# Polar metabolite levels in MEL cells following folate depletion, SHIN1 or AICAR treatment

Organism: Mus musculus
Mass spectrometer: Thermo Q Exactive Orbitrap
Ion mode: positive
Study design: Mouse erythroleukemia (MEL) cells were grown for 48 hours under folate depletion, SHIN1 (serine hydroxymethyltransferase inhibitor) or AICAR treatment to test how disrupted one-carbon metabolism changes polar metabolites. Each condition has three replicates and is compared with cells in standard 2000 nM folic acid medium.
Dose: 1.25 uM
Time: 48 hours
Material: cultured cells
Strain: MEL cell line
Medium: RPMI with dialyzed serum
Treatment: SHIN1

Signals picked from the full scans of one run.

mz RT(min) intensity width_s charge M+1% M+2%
184.108 6.26 3.5e5 48 - - -
102.128 6.26 3.4e5 12 - - -
310.124 6.26 2.8e5 10 - - -
303.130 6.26 2.8e5 14 1 5 -
133.032 6.29 1.2e6 16 - - -
90.091 6.29 9.9e5 10 - - -
72.045 6.29 7.3e5 33 - - -
293.118 6.29 3.9e5 13 1 25 -
377.146 6.29 2.8e5 9 - - -
203.087 6.29 2.5e5 6 - - -
120.061 6.29 2.3e5 22 - - -
102.058 6.29 2.3e5 14 - - -
201.135 6.31 6.6e5 17 - - -
358.198 6.31 5.0e5 38 - - -
158.068 6.31 3.9e5 12 - - -
218.114 6.31 2.5e5 12 - - -
203.093 6.33 1.5e6 9 - - -
186.096 6.33 6.1e5 22 - - -
122.070 6.33 2.5e5 35 - - -
203.089 6.36 7.8e5 12 - - -
281.080 6.36 6.3e5 17 - - -
143.101 6.36 5.4e5 22 - - -
203.086 6.36 3.3e5 10 - - -
159.092 6.36 3.1e5 14 - - -
207.077 6.36 2.6e5 16 - - -
375.121 6.36 2.5e5 17 - - -
121.069 6.38 1.6e6 35 - - -
229.099 6.38 1.6e6 16 - - -
137.071 6.38 6.4e5 19 - - -
104.053 6.38 3.7e5 19 - - -
120.070 6.38 2.5e5 9 - - -
158.093 6.38 2.4e5 48 - - -
204.100 6.41 1.7e6 16 - - -
172.072 6.41 5.1e5 14 - - -
74.060 6.41 4.7e5 39 - - -
331.152 6.41 4.5e5 19 - - -
113.108 6.41 4.4e5 13 - - -
158.068 6.41 3.9e5 10 - - -
109.063 6.41 3.3e5 24 - - -
307.076 6.43 2.0e6 14 1 7 -
90.055 6.43 1.4e6 32 - - -
213.087 6.43 8.2e5 38 - - -
107.061 6.43 3.7e5 23 - - -
228.103 6.43 3.7e5 13 - - -
152.054 6.43 3.3e5 22 - - -
330.147 6.43 3.1e5 13 - - -
301.120 6.43 2.8e5 14 - - -
121.076 6.43 2.4e5 14 - - -
84.045 6.45 1.0e6 61 - - -
306.080 6.45 4.7e5 19 - - -
167.082 6.45 4.6e5 27 - - -
155.069 6.45 3.9e5 26 - - -
361.141 6.45 2.6e5 12 - - -
169.134 6.45 2.3e5 109 - - -
253.080 6.48 8.0e5 36 1 11 -
221.113 6.53 2.0e6 35 - - -
230.102 6.53 6.1e5 23 - - -
243.097 6.53 2.7e5 30 - - -
325.161 6.53 2.4e5 21 1 5 -
126.055 6.55 5.7e5 26 - - -
95.060 6.55 2.8e5 26 - - -
286.140 6.55 2.4e5 7 - - -
138.055 6.57 1.2e6 23 - - -
144.066 6.57 1.1e6 26 - - -
317.098 6.57 4.8e5 19 1 17 -
168.066 6.57 3.0e5 26 - - -
263.124 6.57 2.8e5 16 - - -
445.130 6.57 2.7e5 14 - - -
230.083 6.57 2.4e5 23 - - -
129.066 6.60 1.7e6 14 - - -
326.071 6.60 7.1e5 18 - - -
260.053 6.60 6.7e5 17 - - -
112.051 6.60 3.8e5 23 - - -
160.074 6.60 2.6e5 15 - - -
308.061 6.60 2.3e5 22 - - -
214.083 6.62 1.1e6 17 - - -
185.056 6.62 1.0e6 35 - - -
196.072 6.62 2.9e5 16 - - -
263.050 6.62 2.6e5 11 - - -
248.094 6.62 2.4e5 15 - - -
123.055 6.65 1.8e6 17 1 7 -
236.064 6.65 9.3e5 17 - - -
193.119 6.65 2.2e5 12 - - -
159.071 6.67 2.3e5 13 - - -
328.087 6.70 2.5e5 13 - - -
209.004 6.70 2.2e5 55 - - -
246.095 6.72 9.3e5 17 - - -
158.154 6.72 6.6e5 20 - - -
145.061 6.72 2.2e5 45 - - -
412.109 6.74 2.7e5 29 - - -
177.087 6.77 9.4e5 16 - - -
305.135 6.77 7.5e5 24 - - -
152.057 6.77 3.3e5 13 - - -
213.099 6.79 1.4e6 101 - - -
161.092 6.79 8.1e5 25 - - -
247.129 6.79 7.6e5 15 1 10 -
232.108 6.79 4.5e5 16 - - -
221.077 6.79 2.7e5 16 - - -
201.051 6.82 9.7e5 40 - - -
324.140 6.82 2.7e5 13 1 18 -
